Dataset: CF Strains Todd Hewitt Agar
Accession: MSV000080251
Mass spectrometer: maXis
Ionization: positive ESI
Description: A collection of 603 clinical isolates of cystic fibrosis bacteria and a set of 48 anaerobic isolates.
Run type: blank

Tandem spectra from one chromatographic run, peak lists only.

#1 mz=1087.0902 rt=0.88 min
- 120.0793 = 6
- 166.0857 = 19
- 167.0874 = 7
- 265.1214 = 5
- 421.1264 = 3
- 604.0675 = 5
- 922.0106 = 100
- 923.0184 = 31
- 923.2828 = 4

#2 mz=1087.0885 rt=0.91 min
- 47.0192 = 4
- 120.0769 = 3
- 166.0880 = 19
- 167.0894 = 5
- 188.0724 = 4
- 227.0766 = 3
- 246.1463 = 4
- 921.7994 = 3
- 922.0106 = 100
- 923.0181 = 25
- 923.9984 = 4

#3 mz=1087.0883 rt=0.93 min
- 120.0818 = 4
- 121.0814 = 3
- 166.0860 = 14
- 167.0942 = 3
- 249.1621 = 3
- 350.1246 = 2
- 365.1191 = 3
- 457.3252 = 4
- 514.8740 = 3
- 577.2454 = 3
- 686.3168 = 2
- 921.6835 = 3
- 921.7733 = 3
- 922.0070 = 100
- 922.2057 = 4
- 922.3110 = 3
- 923.0087 = 22
- 924.0090 = 3

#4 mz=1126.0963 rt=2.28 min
- 71.9342 = 13
- 132.1033 = 10
- 188.0704 = 100
- 203.0490 = 18
- 205.0966 = 78
- 206.0994 = 21
- 249.1337 = 17
- 269.1337 = 11
- 302.2087 = 11
- 369.9819 = 10
- 397.2006 = 10
- 462.1542 = 12
- 545.5905 = 11
- 629.3916 = 11
- 841.7110 = 12
- 906.2886 = 10
- 922.0044 = 37
- 922.9908 = 12
- 923.0505 = 12
- 943.9956 = 17
- 995.5879 = 12
- 1025.6180 = 12

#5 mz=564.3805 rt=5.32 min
- 94.0613 = 16
- 104.0497 = 20
- 115.9610 = 19
- 133.0602 = 18
- 134.0941 = 23
- 173.0786 = 19
- 186.1606 = 17
- 187.1492 = 22
- 198.1603 = 16
- 232.1508 = 15
- 261.0168 = 18
- 264.9045 = 15
- 275.8379 = 18
- 318.0312 = 18
- 329.9859 = 23
- 351.9415 = 22
- 366.2025 = 16
- 413.0653 = 18
- 436.9974 = 17
- 481.0931 = 17
- 542.9659 = 18
- 564.3766 = 100

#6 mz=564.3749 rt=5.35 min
- 102.0519 = 28
- 105.0661 = 31
- 112.0768 = 31
- 121.0377 = 25
- 218.0863 = 25
- 227.1112 = 29
- 229.1198 = 25
- 229.1499 = 27
- 233.1060 = 25
- 233.1910 = 23
- 266.1646 = 25
- 294.1729 = 24
- 338.1172 = 25
- 406.8266 = 25
- 427.1957 = 23
- 429.0014 = 29
- 434.8433 = 26
- 448.1592 = 23
- 475.2723 = 23
- 540.3195 = 26
- 545.5491 = 34
- 564.3741 = 100

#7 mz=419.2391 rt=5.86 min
- 112.9984 = 13
- 150.0534 = 12
- 163.1130 = 10
- 172.9924 = 10
- 175.0615 = 12
- 202.1059 = 10
- 203.9130 = 11
- 210.9590 = 11
- 217.1831 = 12
- 224.1462 = 12
- 242.1055 = 11
- 247.1330 = 13
- 287.1374 = 11
- 297.1229 = 13
- 311.1769 = 14
- 314.9757 = 11
- 328.1469 = 14
- 328.1721 = 15
- 331.2150 = 12
- 394.9895 = 15
- 400.2457 = 11
- 419.2389 = 100

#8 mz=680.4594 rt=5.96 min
- 133.0832 = 18
- 188.0669 = 19
- 285.0996 = 16
- 288.0206 = 16
- 308.1405 = 20
- 356.1347 = 16
- 371.1227 = 17
- 398.1724 = 16
- 398.9304 = 22
- 441.1507 = 17
- 463.1083 = 18
- 470.1077 = 20
- 478.3589 = 17
- 478.9852 = 16
- 500.2475 = 15
- 525.3698 = 16
- 530.9938 = 16
- 548.6276 = 16
- 566.1708 = 18
- 580.0001 = 16
- 580.4215 = 22
- 680.4634 = 100

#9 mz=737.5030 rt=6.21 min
- 86.0929 = 13
- 133.9724 = 11
- 226.1539 = 12
- 231.0755 = 22
- 267.0901 = 14
- 271.1077 = 11
- 336.7921 = 11
- 350.2546 = 13
- 377.1523 = 12
- 437.1941 = 47
- 437.2405 = 12
- 438.1989 = 22
- 456.3360 = 12
- 464.2217 = 13
- 569.4114 = 14
- 620.0073 = 12
- 625.9067 = 13
- 639.1508 = 12
- 694.0106 = 12
- 697.4556 = 11
- 735.3042 = 12
- 737.4963 = 100

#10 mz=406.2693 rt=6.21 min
- 95.0938 = 19
- 109.1458 = 14
- 114.0597 = 14
- 136.0741 = 12
- 147.9234 = 13
- 149.0161 = 16
- 153.1033 = 25
- 157.9225 = 12
- 175.1064 = 15
- 184.0405 = 15
- 195.0748 = 12
- 202.1118 = 14
- 218.1545 = 13
- 219.0153 = 18
- 228.9758 = 14
- 235.1796 = 36
- 248.2376 = 14
- 251.0047 = 14
- 262.1912 = 100
- 264.1968 = 13
- 323.0286 = 13
- 323.2216 = 15

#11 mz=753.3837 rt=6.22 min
- 130.0870 = 7
- 131.0069 = 7
- 173.1259 = 7
- 199.1793 = 8
- 201.1267 = 9
- 202.1203 = 8
- 231.0739 = 9
- 264.1064 = 9
- 301.6774 = 7
- 343.1846 = 7
- 420.1707 = 8
- 437.0438 = 7
- 437.1952 = 100
- 437.2663 = 10
- 437.3597 = 9
- 438.1934 = 30
- 439.1984 = 11
- 440.1955 = 8
- 453.1608 = 10
- 500.3636 = 8
- 523.3305 = 8
- 571.8143 = 7

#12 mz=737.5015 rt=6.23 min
- 117.0774 = 17
- 183.1031 = 12
- 244.1608 = 14
- 305.2720 = 12
- 349.9533 = 13
- 382.2305 = 13
- 411.1570 = 15
- 427.0854 = 13
- 428.8414 = 17
- 437.1910 = 87
- 438.2016 = 14
- 439.1967 = 12
- 444.2294 = 12
- 470.8972 = 12
- 561.7949 = 12
- 570.8448 = 12
- 607.8509 = 13
- 608.0225 = 13
- 619.0325 = 12
- 643.9996 = 22
- 660.0705 = 12
- 737.5011 = 100

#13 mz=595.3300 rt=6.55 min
- 107.0498 = 6
- 110.0717 = 6
- 154.9336 = 7
- 263.1344 = 6
- 279.0914 = 7
- 317.1410 = 40
- 318.1436 = 8
- 323.1529 = 6
- 335.1533 = 100
- 335.2173 = 6
- 336.1528 = 20
- 349.0905 = 7
- 353.1637 = 68
- 354.1657 = 9
- 355.1688 = 10
- 357.1487 = 10
- 535.2504 = 6
- 538.1221 = 6
- 539.2611 = 10
- 540.2710 = 9
- 560.3108 = 7
- 595.3281 = 19

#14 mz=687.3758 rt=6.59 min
- 73.0769 = 7
- 135.0581 = 8
- 206.1188 = 7
- 207.9122 = 8
- 266.8883 = 10
- 317.1385 = 22
- 323.1531 = 10
- 323.1781 = 9
- 324.1545 = 10
- 335.1528 = 41
- 337.3974 = 7
- 339.1414 = 9
- 353.1652 = 26
- 363.1730 = 8
- 402.4757 = 8
- 403.7369 = 11
- 409.1884 = 100
- 410.1943 = 35
- 412.0033 = 9
- 413.2669 = 11
- 431.1368 = 7
- 595.3262 = 10

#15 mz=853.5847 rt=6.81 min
- 129.0843 = 14
- 234.1786 = 12
- 277.1932 = 16
- 353.9058 = 12
- 465.3396 = 11
- 466.6914 = 16
- 468.8755 = 11
- 472.1441 = 13
- 479.2068 = 12
- 497.0466 = 13
- 510.9527 = 14
- 577.5225 = 13
- 587.1166 = 11
- 594.0104 = 11
- 595.3484 = 15
- 613.1056 = 12
- 647.0999 = 14
- 691.5189 = 16
- 734.2900 = 12
- 807.9964 = 16
- 850.8314 = 11
- 853.5818 = 100

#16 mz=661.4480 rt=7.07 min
- 123.0449 = 9
- 202.1567 = 9
- 213.0895 = 10
- 256.0815 = 9
- 286.1712 = 11
- 305.2090 = 9
- 336.2190 = 9
- 337.1674 = 10
- 339.2073 = 9
- 361.4059 = 10
- 381.1036 = 12
- 384.1406 = 10
- 413.2592 = 10
- 424.2506 = 10
- 470.2669 = 10
- 495.2001 = 10
- 495.2665 = 15
- 551.3256 = 16
- 581.1541 = 10
- 602.2511 = 9
- 607.3890 = 13
- 661.4467 = 100

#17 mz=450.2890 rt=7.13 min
- 140.0685 = 8
- 147.0034 = 10
- 210.0878 = 7
- 210.9416 = 7
- 235.1288 = 7
- 236.1214 = 9
- 246.9830 = 8
- 264.1642 = 7
- 292.0799 = 7
- 300.1563 = 8
- 301.1671 = 12
- 329.2011 = 10
- 366.2521 = 7
- 381.7095 = 8
- 382.2651 = 7
- 388.2523 = 8
- 391.2057 = 12
- 405.2267 = 9
- 406.2284 = 14
- 421.2467 = 12
- 448.2723 = 10
- 450.2875 = 100

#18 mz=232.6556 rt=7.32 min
- 120.0815 = 41
- 121.0660 = 49
- 125.0018 = 40
- 127.9393 = 37
- 136.0648 = 49
- 144.0822 = 57
- 150.0815 = 45
- 155.0729 = 44
- 161.0930 = 66
- 167.0753 = 64
- 175.0875 = 52
- 179.0261 = 41
- 181.0961 = 38
- 182.0945 = 53
- 189.0942 = 37
- 196.0974 = 43
- 197.1140 = 85
- 202.1113 = 45
- 210.1207 = 43
- 211.1209 = 100
- 212.1412 = 49
- 218.0978 = 42

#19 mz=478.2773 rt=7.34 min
- 81.0674 = 14
- 135.1159 = 18
- 135.1321 = 19
- 140.9546 = 12
- 159.1262 = 15
- 220.0932 = 12
- 222.1121 = 24
- 223.1087 = 14
- 224.0926 = 14
- 231.0166 = 16
- 255.0710 = 13
- 279.0001 = 12
- 280.1602 = 14
- 283.2599 = 12
- 315.1875 = 12
- 330.7593 = 15
- 349.0833 = 14
- 385.1740 = 12
- 388.2624 = 12
- 422.2044 = 13
- 422.2378 = 16
- 478.2777 = 100

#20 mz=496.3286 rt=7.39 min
- 117.0914 = 31
- 130.0868 = 14
- 130.1571 = 14
- 132.9616 = 15
- 140.0708 = 14
- 143.0842 = 14
- 147.0781 = 16
- 157.1039 = 15
- 215.1429 = 15
- 235.1287 = 23
- 236.1449 = 16
- 257.9746 = 15
- 305.0355 = 14
- 310.6895 = 14
- 322.1640 = 39
- 323.1685 = 17
- 324.1892 = 15
- 331.1981 = 16
- 371.2308 = 14
- 493.2954 = 16
- 494.3152 = 23
- 496.3268 = 100

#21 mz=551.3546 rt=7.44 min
- 117.9562 = 8
- 149.0980 = 12
- 162.9200 = 8
- 226.9434 = 9
- 247.1703 = 8
- 261.1163 = 10
- 264.1576 = 9
- 269.2545 = 8
- 287.0967 = 12
- 293.9547 = 9
- 326.0901 = 9
- 337.1929 = 10
- 344.9650 = 10
- 383.1943 = 9
- 412.0920 = 9
- 432.2644 = 9
- 440.1946 = 9
- 472.1656 = 9
- 491.2691 = 10
- 491.3280 = 10
- 549.3304 = 9
- 551.3553 = 100

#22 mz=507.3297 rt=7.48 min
- 91.0549 = 8
- 105.0355 = 7
- 107.0848 = 8
- 110.0363 = 8
- 112.0494 = 8
- 150.0926 = 8
- 156.0765 = 8
- 178.1550 = 10
- 187.0813 = 8
- 203.1416 = 8
- 211.0224 = 7
- 215.0874 = 9
- 239.8650 = 8
- 244.9004 = 7
- 301.2249 = 8
- 311.7241 = 7
- 421.2180 = 7
- 437.2261 = 8
- 438.6988 = 11
- 451.2790 = 9
- 505.3283 = 9
- 507.3293 = 100

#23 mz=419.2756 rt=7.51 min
- 135.1182 = 10
- 155.1070 = 8
- 163.1155 = 8
- 191.1079 = 10
- 195.0746 = 7
- 202.1144 = 8
- 213.0749 = 9
- 224.9326 = 9
- 242.9476 = 8
- 256.1198 = 10
- 268.2086 = 9
- 293.1381 = 10
- 304.3242 = 8
- 308.1474 = 9
- 315.1909 = 8
- 329.1884 = 12
- 333.1715 = 10
- 347.1805 = 8
- 365.1914 = 7
- 372.2341 = 7
- 380.7430 = 8
- 419.2737 = 100

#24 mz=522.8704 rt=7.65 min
- 84.8715 = 39
- 115.0788 = 44
- 117.0907 = 100
- 157.1209 = 36
- 175.1309 = 83
- 186.1243 = 65
- 233.1751 = 75
- 249.1495 = 36
- 263.1989 = 42
- 269.1469 = 36
- 285.2338 = 37
- 291.2098 = 39
- 313.1995 = 41
- 325.1001 = 41
- 379.2132 = 40
- 389.2528 = 71
- 426.1815 = 37
- 446.2926 = 37
- 447.2904 = 66
- 503.3252 = 58
- 505.3245 = 45
- 520.2854 = 83

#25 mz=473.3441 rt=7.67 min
- 91.0530 = 4
- 101.0582 = 4
- 138.0571 = 4
- 139.0825 = 4
- 174.8773 = 4
- 175.1508 = 4
- 188.0722 = 5
- 193.0529 = 5
- 213.0747 = 6
- 217.1244 = 4
- 270.2438 = 4
- 303.1426 = 4
- 320.8522 = 4
- 336.2153 = 4
- 360.1322 = 4
- 405.1281 = 4
- 415.1445 = 5
- 433.2610 = 5
- 434.2463 = 5
- 450.2110 = 5
- 469.9263 = 5
- 473.3443 = 100

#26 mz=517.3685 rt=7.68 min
- 106.9655 = 15
- 119.0825 = 19
- 133.0579 = 16
- 138.1295 = 17
- 159.1386 = 16
- 205.0443 = 16
- 214.0421 = 16
- 239.0866 = 23
- 266.1354 = 14
- 271.1498 = 14
- 274.1697 = 15
- 278.1074 = 17
- 302.1916 = 15
- 343.2172 = 14
- 389.2501 = 18
- 401.2323 = 15
- 408.2431 = 14
- 447.2886 = 21
- 458.2098 = 14
- 458.2779 = 15
- 505.3268 = 29
- 517.3663 = 100

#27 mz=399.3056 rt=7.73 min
- 87.0092 = 12
- 95.0860 = 12
- 119.0882 = 11
- 121.0662 = 14
- 135.0027 = 14
- 148.1191 = 10
- 149.1321 = 13
- 159.0434 = 10
- 164.9252 = 11
- 165.0866 = 13
- 166.0740 = 16
- 178.0436 = 10
- 212.1271 = 10
- 255.1631 = 10
- 272.0706 = 12
- 285.1902 = 10
- 305.8938 = 10
- 306.1894 = 12
- 309.2756 = 10
- 328.7233 = 14
- 339.3210 = 10
- 399.3069 = 100

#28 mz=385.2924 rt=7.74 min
- 72.9478 = 2
- 99.0045 = 2
- 104.0761 = 1
- 109.1039 = 2
- 117.8398 = 2
- 121.0684 = 2
- 123.0780 = 1
- 125.0087 = 2
- 132.0418 = 2
- 137.1151 = 2
- 152.8032 = 1
- 211.1496 = 2
- 233.0333 = 2
- 237.1358 = 2
- 275.1649 = 1
- 324.3250 = 14
- 325.3317 = 4
- 325.3759 = 2
- 327.0781 = 2
- 327.1502 = 2
- 383.3114 = 2
- 385.2916 = 100

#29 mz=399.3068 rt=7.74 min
- 82.0872 = 10
- 134.1057 = 7
- 135.0027 = 7
- 176.0677 = 8
- 183.0949 = 7
- 190.1665 = 7
- 201.9279 = 9
- 224.1551 = 9
- 225.1175 = 10
- 286.1411 = 12
- 305.7513 = 6
- 311.1769 = 6
- 311.2962 = 9
- 337.8469 = 8
- 338.3733 = 7
- 357.2085 = 7
- 359.2591 = 5
- 379.3092 = 4
- 399.3092 = 100

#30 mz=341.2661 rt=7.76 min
- 97.9944 = 8
- 105.0295 = 4
- 107.9300 = 4
- 121.0990 = 7
- 129.0709 = 7
- 155.8085 = 4
- 164.9258 = 8
- 181.1581 = 7
- 193.0946 = 5
- 225.1087 = 6
- 258.1061 = 9
- 268.2902 = 5
- 275.9571 = 8
- 281.2128 = 8
- 288.1625 = 6
- 326.3059 = 5
- 332.1130 = 4
- 333.8978 = 4
- 336.9561 = 7
- 341.2662 = 100

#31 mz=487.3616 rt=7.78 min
- 71.9512 = 10
- 102.0701 = 15
- 105.0703 = 17
- 124.0748 = 12
- 161.0580 = 14
- 163.0014 = 11
- 177.0901 = 10
- 178.0809 = 10
- 194.1263 = 11
- 201.0871 = 10
- 246.1029 = 11
- 254.2400 = 13
- 291.1274 = 13
- 313.1897 = 10
- 323.1071 = 12
- 360.9984 = 14
- 375.1896 = 17
- 376.1490 = 11
- 376.2394 = 11
- 437.1891 = 13
- 459.3132 = 10
- 487.3634 = 100

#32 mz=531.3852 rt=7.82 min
- 93.0711 = 14
- 104.9562 = 14
- 135.0051 = 12
- 148.0393 = 11
- 165.0943 = 11
- 176.0647 = 17
- 196.8634 = 11
- 217.1188 = 12
- 236.1359 = 12
- 238.1441 = 13
- 245.1340 = 12
- 248.8612 = 11
- 281.1442 = 13
- 288.2164 = 11
- 293.1697 = 12
- 298.1693 = 18
- 317.1989 = 15
- 350.2432 = 13
- 365.1971 = 20
- 475.3334 = 11
- 525.7437 = 11
- 531.3856 = 100

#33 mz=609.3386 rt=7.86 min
- 86.1011 = 10
- 130.1004 = 9
- 231.1676 = 8
- 249.8938 = 9
- 251.1492 = 10
- 304.1543 = 10
- 311.2610 = 11
- 319.1951 = 9
- 334.8717 = 9
- 348.2814 = 9
- 363.2909 = 9
- 394.1719 = 12
- 402.2525 = 8
- 419.0381 = 11
- 436.2996 = 9
- 462.2854 = 9
- 467.3831 = 8
- 492.2232 = 8
- 565.2014 = 8
- 606.6451 = 9
- 607.3548 = 8
- 609.3376 = 100

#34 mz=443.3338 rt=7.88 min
- 95.0841 = 5
- 123.1156 = 5
- 138.0526 = 4
- 140.9074 = 5
- 150.0659 = 5
- 167.0695 = 5
- 177.0891 = 4
- 177.0940 = 5
- 181.1226 = 23
- 182.1227 = 6
- 213.2695 = 6
- 225.1414 = 7
- 226.1458 = 11
- 227.1481 = 4
- 279.1548 = 8
- 291.2211 = 5
- 300.1427 = 5
- 323.2678 = 5
- 353.3978 = 5
- 370.2005 = 5
- 375.1819 = 4
- 443.3344 = 100

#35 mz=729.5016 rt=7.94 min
- 102.0740 = 5
- 104.0619 = 5
- 177.0882 = 5
- 185.1719 = 6
- 244.1605 = 5
- 250.2113 = 5
- 264.1196 = 8
- 266.9893 = 5
- 337.9198 = 6
- 344.1660 = 7
- 376.2466 = 100
- 376.3131 = 11
- 376.8275 = 5
- 377.2465 = 35
- 386.2905 = 5
- 462.2828 = 6
- 463.1894 = 5
- 511.8653 = 6
- 593.4292 = 6
- 685.4331 = 14
- 686.4387 = 12
- 687.4338 = 8

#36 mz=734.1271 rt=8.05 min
- 83.9547 = 11
- 115.1088 = 10
- 192.1455 = 11
- 228.1793 = 10
- 231.0712 = 10
- 248.0466 = 11
- 323.1500 = 12
- 355.2784 = 10
- 364.2427 = 12
- 368.1648 = 10
- 377.2306 = 100
- 378.2326 = 27
- 379.2370 = 10
- 380.2742 = 11
- 381.2649 = 10
- 383.2138 = 16
- 384.2308 = 10
- 415.2100 = 11
- 525.7576 = 12
- 565.5323 = 15
- 592.5376 = 13
- 732.0679 = 19

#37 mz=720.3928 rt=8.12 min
- 105.1008 = 13
- 133.0855 = 12
- 165.0968 = 11
- 224.9117 = 13
- 240.2162 = 13
- 257.1357 = 11
- 270.1428 = 12
- 328.7738 = 11
- 345.7892 = 12
- 355.2849 = 22
- 356.2810 = 13
- 365.1307 = 17
- 367.3217 = 11
- 388.2580 = 20
- 389.2619 = 19
- 467.2415 = 11
- 548.2412 = 11
- 604.4440 = 12
- 607.4094 = 11
- 638.6025 = 11
- 660.3705 = 17
- 720.3939 = 100

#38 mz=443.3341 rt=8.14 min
- 95.0841 = 7
- 127.1000 = 8
- 177.1270 = 9
- 184.0727 = 8
- 184.9827 = 6
- 197.0788 = 7
- 202.1031 = 6
- 202.9632 = 10
- 214.8982 = 6
- 229.1290 = 8
- 232.1934 = 8
- 233.1365 = 7
- 241.1692 = 7
- 245.0903 = 6
- 269.1602 = 6
- 275.2045 = 6
- 343.2690 = 7
- 385.2091 = 8
- 408.7296 = 7
- 427.1508 = 8
- 436.1835 = 7
- 443.3314 = 100

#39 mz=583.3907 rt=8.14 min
- 117.0918 = 14
- 133.0832 = 12
- 157.1008 = 28
- 157.1214 = 20
- 158.1072 = 13
- 176.1363 = 14
- 186.1213 = 24
- 188.1051 = 13
- 249.1873 = 12
- 273.1847 = 17
- 283.1862 = 13
- 302.2091 = 12
- 331.2126 = 14
- 383.0701 = 12
- 389.2608 = 14
- 394.7485 = 15
- 396.2418 = 12
- 445.2879 = 15
- 468.3250 = 12
- 545.1548 = 13
- 580.9053 = 12
- 583.3928 = 100

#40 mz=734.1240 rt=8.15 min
- 133.0924 = 17
- 181.9481 = 14
- 203.1140 = 17
- 231.0770 = 17
- 266.1810 = 14
- 273.0257 = 16
- 319.1455 = 13
- 321.9323 = 15
- 331.8629 = 20
- 341.2059 = 16
- 371.2223 = 14
- 377.2299 = 100
- 379.3053 = 15
- 383.2235 = 25
- 393.2372 = 16
- 408.1470 = 15
- 431.2403 = 14
- 443.2324 = 19
- 565.5079 = 15
- 591.5320 = 40
- 592.5401 = 16
- 730.5541 = 14

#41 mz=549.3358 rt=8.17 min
- 83.0119 = 19
- 84.0821 = 16
- 108.0394 = 17
- 147.1215 = 17
- 169.0434 = 18
- 170.0685 = 18
- 172.0627 = 19
- 186.2176 = 17
- 216.1384 = 17
- 235.1317 = 18
- 236.7623 = 17
- 248.1387 = 21
- 273.1893 = 17
- 295.1967 = 17
- 314.9297 = 22
- 317.1703 = 18
- 324.1330 = 22
- 333.2475 = 18
- 488.2949 = 44
- 489.2923 = 20
- 547.3132 = 17
- 549.3337 = 100

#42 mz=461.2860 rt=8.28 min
- 98.9845 = 13
- 133.0395 = 10
- 139.0726 = 11
- 153.1005 = 10
- 167.0692 = 13
- 179.0927 = 9
- 184.0697 = 12
- 189.1286 = 10
- 216.0623 = 9
- 223.0579 = 10
- 239.8740 = 9
- 249.1245 = 11
- 291.1121 = 11
- 305.0769 = 9
- 335.1426 = 9
- 343.2133 = 10
- 375.1735 = 10
- 402.9941 = 10
- 418.2567 = 10
- 458.3798 = 14
- 459.3294 = 10
- 461.2842 = 100

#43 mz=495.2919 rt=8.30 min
- 141.0772 = 14
- 147.0708 = 15
- 154.0899 = 14
- 167.0738 = 16
- 183.1190 = 14
- 185.0782 = 52
- 186.0836 = 22
- 186.1388 = 14
- 188.1485 = 17
- 202.1255 = 17
- 213.1560 = 15
- 217.1683 = 13
- 221.1855 = 14
- 223.0984 = 22
- 251.0945 = 31
- 270.2144 = 14
- 379.2043 = 13
- 383.1639 = 33
- 435.2530 = 13
- 475.4368 = 14
- 493.3261 = 13
- 495.2895 = 100

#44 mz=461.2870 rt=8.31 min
- 118.0815 = 11
- 142.0185 = 10
- 178.8959 = 12
- 184.0752 = 13
- 212.0777 = 12
- 228.1759 = 12
- 237.1264 = 14
- 241.1075 = 10
- 268.1824 = 12
- 289.1904 = 10
- 307.2007 = 10
- 319.1559 = 14
- 331.7069 = 13
- 335.1452 = 14
- 350.9128 = 10
- 360.2164 = 10
- 367.3750 = 10
- 387.2286 = 12
- 401.2681 = 10
- 445.3816 = 13
- 459.3338 = 11
- 461.2857 = 100

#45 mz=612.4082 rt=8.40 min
- 98.0712 = 11
- 117.0902 = 19
- 118.0947 = 13
- 133.1063 = 11
- 144.0730 = 13
- 186.1254 = 15
- 203.0710 = 12
- 205.0873 = 12
- 225.1803 = 14
- 233.1719 = 13
- 233.2035 = 11
- 244.1640 = 14
- 263.1252 = 14
- 353.2634 = 19
- 501.2801 = 13
- 505.3369 = 14
- 609.3201 = 14
- 609.3639 = 13
- 609.9165 = 13
- 610.3459 = 13
- 610.3829 = 12
- 612.4042 = 100

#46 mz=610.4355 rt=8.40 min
- 100.0795 = 46
- 115.0776 = 46
- 117.0965 = 86
- 157.1014 = 96
- 175.1313 = 100
- 186.1251 = 92
- 206.1377 = 46
- 213.1273 = 52
- 215.1486 = 48
- 233.1764 = 94
- 262.2005 = 39
- 273.1852 = 46
- 291.2349 = 46
- 311.2333 = 54
- 314.2089 = 53
- 352.9235 = 46
- 353.2649 = 86
- 387.2646 = 55
- 396.3066 = 44
- 515.9174 = 43
- 561.3616 = 40
- 607.3528 = 74

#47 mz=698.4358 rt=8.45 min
- 168.0654 = 8
- 176.0783 = 8
- 189.0005 = 7
- 202.9293 = 8
- 261.7241 = 7
- 311.2998 = 7
- 321.1732 = 7
- 360.2274 = 15
- 367.2196 = 11
- 369.2076 = 7
- 369.2997 = 7
- 371.1655 = 11
- 371.2364 = 10
- 396.2114 = 8
- 426.3296 = 8
- 527.3174 = 7
- 638.4156 = 16
- 639.4073 = 11
- 681.4464 = 7
- 695.4003 = 7
- 696.4023 = 12
- 698.4324 = 100

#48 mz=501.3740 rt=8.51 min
- 96.0929 = 5
- 112.0390 = 4
- 113.0640 = 4
- 123.0796 = 6
- 141.0491 = 5
- 147.0446 = 4
- 151.0758 = 9
- 163.1157 = 4
- 165.0944 = 4
- 167.0683 = 4
- 169.0488 = 13
- 224.0541 = 4
- 227.1055 = 5
- 233.0699 = 5
- 233.1883 = 5
- 238.1320 = 5
- 244.1795 = 5
- 300.0154 = 5
- 306.1723 = 5
- 332.1059 = 5
- 498.3246 = 5
- 501.3727 = 100

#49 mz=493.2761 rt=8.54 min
- 121.0640 = 26
- 139.9086 = 21
- 155.1045 = 28
- 165.0545 = 47
- 183.0630 = 100
- 205.0456 = 20
- 221.1147 = 20
- 239.1275 = 23
- 251.0440 = 32
- 262.1100 = 25
- 307.0701 = 24
- 321.1292 = 25
- 322.1356 = 24
- 363.1715 = 33
- 364.1675 = 21
- 380.2079 = 21
- 381.1531 = 26
- 427.6562 = 22
- 433.2536 = 33
- 490.3076 = 27
- 491.3087 = 20
- 493.2763 = 68

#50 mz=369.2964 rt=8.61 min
- 85.1060 = 6
- 133.0991 = 8
- 145.0981 = 7
- 149.0591 = 7
- 150.1362 = 7
- 184.1668 = 8
- 187.1001 = 6
- 208.2390 = 8
- 217.1389 = 10
- 219.1784 = 10
- 243.7598 = 8
- 254.2934 = 8
- 260.1309 = 8
- 292.1611 = 8
- 305.1533 = 8
- 322.1745 = 7
- 324.3246 = 68
- 325.3257 = 10
- 335.1534 = 9
- 339.0862 = 6
- 352.3851 = 7
- 369.2951 = 100

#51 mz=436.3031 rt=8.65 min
- 133.0970 = 19
- 135.0097 = 22
- 151.1148 = 21
- 187.1439 = 13
- 191.1382 = 14
- 212.0595 = 22
- 215.1286 = 15
- 241.0736 = 12
- 270.2408 = 18
- 290.1365 = 17
- 312.1842 = 17
- 323.2141 = 12
- 324.0045 = 12
- 324.1783 = 42
- 325.1853 = 19
- 340.3179 = 14
- 358.1484 = 13
- 372.2572 = 13
- 375.2280 = 14
- 389.1600 = 15
- 394.2906 = 17
- 436.3018 = 100

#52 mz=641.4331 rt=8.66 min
- 81.0316 = 14
- 115.0746 = 14
- 123.0560 = 15
- 157.1071 = 16
- 175.1335 = 15
- 186.1241 = 24
- 197.1174 = 13
- 226.0700 = 13
- 244.1650 = 15
- 255.1505 = 13
- 273.1867 = 13
- 302.7020 = 15
- 325.8535 = 13
- 371.2339 = 15
- 389.2415 = 16
- 447.2990 = 17
- 503.3196 = 13
- 505.3312 = 14
- 545.3777 = 13
- 563.3710 = 18
- 621.3925 = 13
- 641.4313 = 100

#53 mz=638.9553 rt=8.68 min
- 117.0883 = 85
- 157.1196 = 47
- 175.1320 = 59
- 186.1264 = 78
- 187.1277 = 55
- 215.1412 = 53
- 233.1738 = 100
- 235.1747 = 33
- 273.1848 = 47
- 291.2100 = 39
- 302.2053 = 52
- 313.1918 = 35
- 316.2085 = 34
- 331.2163 = 48
- 340.2557 = 35
- 389.2510 = 43
- 447.2897 = 88
- 465.2563 = 34
- 505.3358 = 35
- 506.3314 = 42
- 563.3687 = 57
- 622.4895 = 37

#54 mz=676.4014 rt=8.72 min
- 203.9669 = 7
- 260.1625 = 14
- 261.1512 = 8
- 304.1438 = 9
- 306.1710 = 33
- 307.1710 = 11
- 309.1881 = 7
- 318.9998 = 7
- 366.1831 = 7
- 388.1721 = 7
- 445.2350 = 12
- 495.2633 = 23
- 500.3078 = 8
- 504.2513 = 12
- 504.3417 = 7
- 551.3326 = 33
- 556.3589 = 13
- 607.3883 = 19
- 616.3875 = 19
- 617.3779 = 8
- 663.4504 = 8
- 676.3995 = 100

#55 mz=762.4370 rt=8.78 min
- 129.0890 = 13
- 137.1293 = 12
- 175.0116 = 13
- 215.1403 = 14
- 234.1698 = 15
- 286.1714 = 17
- 310.1995 = 13
- 314.1777 = 14
- 331.1971 = 14
- 332.1766 = 19
- 333.1862 = 14
- 350.2080 = 14
- 397.1934 = 13
- 446.2596 = 14
- 462.2149 = 14
- 463.3054 = 13
- 591.5333 = 12
- 594.9902 = 15
- 686.4947 = 13
- 699.4517 = 16
- 745.4894 = 13
- 762.4387 = 100

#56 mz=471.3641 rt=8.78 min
- 100.9924 = 6
- 123.1200 = 8
- 137.0617 = 7
- 159.0360 = 8
- 161.0177 = 6
- 173.0971 = 8
- 177.0927 = 5
- 177.1800 = 6
- 183.1354 = 6
- 185.1748 = 8
- 200.8560 = 7
- 209.1612 = 6
- 230.1473 = 7
- 251.0518 = 7
- 270.1102 = 5
- 321.9004 = 8
- 335.2359 = 7
- 342.2571 = 7
- 362.1588 = 6
- 411.2617 = 8
- 416.2799 = 7
- 471.3644 = 100

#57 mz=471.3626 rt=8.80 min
- 107.0849 = 12
- 117.0685 = 7
- 144.9451 = 12
- 179.1089 = 8
- 189.0988 = 7
- 199.0610 = 7
- 211.1120 = 6
- 215.1819 = 8
- 227.0544 = 10
- 228.8793 = 8
- 240.2285 = 11
- 251.0517 = 8
- 255.0393 = 7
- 307.1015 = 10
- 335.2467 = 9
- 353.1734 = 7
- 406.3498 = 8
- 413.0857 = 8
- 454.2952 = 9
- 457.8698 = 7
- 469.3107 = 9
- 471.3625 = 100

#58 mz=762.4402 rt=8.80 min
- 164.9334 = 11
- 204.0919 = 12
- 239.1052 = 11
- 247.1861 = 13
- 258.1952 = 12
- 265.2542 = 13
- 282.2203 = 11
- 331.1837 = 14
- 332.1861 = 23
- 380.2545 = 15
- 385.2201 = 14
- 392.2036 = 11
- 403.1902 = 12
- 418.2146 = 12
- 418.2830 = 24
- 418.3243 = 11
- 443.2366 = 14
- 504.3376 = 17
- 505.3112 = 11
- 591.3925 = 11
- 760.3860 = 13
- 762.4357 = 100

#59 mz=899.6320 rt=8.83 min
- 131.0682 = 4
- 219.1151 = 5
- 223.1354 = 6
- 236.1328 = 7
- 252.1269 = 4
- 313.2775 = 5
- 418.2754 = 5
- 418.3182 = 4
- 441.3886 = 6
- 444.3102 = 5
- 492.9160 = 5
- 501.9518 = 5
- 502.3091 = 16
- 503.3118 = 9
- 503.3558 = 5
- 504.3289 = 100
- 504.3965 = 6
- 505.3350 = 37
- 505.6911 = 4
- 506.3347 = 9
- 513.8644 = 4
- 807.9771 = 4

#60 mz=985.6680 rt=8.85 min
- 103.1231 = 7
- 321.2408 = 13
- 343.0370 = 7
- 348.2741 = 7
- 350.0497 = 8
- 364.2348 = 8
- 377.2485 = 7
- 414.8614 = 7
- 417.1888 = 8
- 502.3051 = 27
- 503.3169 = 11
- 504.3315 = 100
- 504.4416 = 7
- 505.3297 = 33
- 505.4392 = 7
- 506.3274 = 12
- 516.3686 = 7
- 585.3868 = 9
- 590.3596 = 12
- 605.3975 = 7
- 685.4302 = 11
- 826.2635 = 8

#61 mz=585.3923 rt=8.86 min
- 135.1182 = 13
- 137.1524 = 14
- 150.1242 = 19
- 153.0603 = 12
- 216.1351 = 25
- 217.1216 = 15
- 234.1491 = 30
- 244.1325 = 22
- 260.1245 = 12
- 262.1386 = 35
- 263.2119 = 12
- 278.1414 = 19
- 280.1562 = 37
- 281.1443 = 14
- 283.2625 = 32
- 284.2679 = 17
- 298.1619 = 25
- 421.2556 = 100
- 422.2568 = 38
- 526.3725 = 14
- 583.3686 = 14
- 585.3873 = 50

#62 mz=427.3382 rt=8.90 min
- 97.0265 = 7
- 108.9505 = 9
- 123.1155 = 9
- 125.0229 = 19
- 150.0999 = 8
- 164.9308 = 9
- 167.0360 = 9
- 173.1885 = 7
- 176.0861 = 12
- 184.8935 = 9
- 186.9943 = 8
- 205.1225 = 8
- 206.1304 = 10
- 270.0937 = 8
- 324.3307 = 12
- 325.3408 = 9
- 369.2294 = 7
- 371.1571 = 9
- 381.2203 = 7
- 385.1428 = 7
- 425.2836 = 8
- 427.3374 = 100

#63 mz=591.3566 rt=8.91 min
- 150.0926 = 20
- 173.0943 = 21
- 234.1501 = 26
- 262.1464 = 21
- 263.1441 = 19
- 267.1614 = 22
- 280.1487 = 23
- 281.1392 = 35
- 334.1991 = 29
- 343.1953 = 24
- 361.2161 = 24
- 379.2434 = 20
- 418.2175 = 24
- 459.2917 = 20
- 479.2212 = 23
- 528.3339 = 21
- 529.3304 = 28
- 530.3430 = 59
- 531.3458 = 44
- 588.3550 = 33
- 589.3590 = 30
- 591.3600 = 100
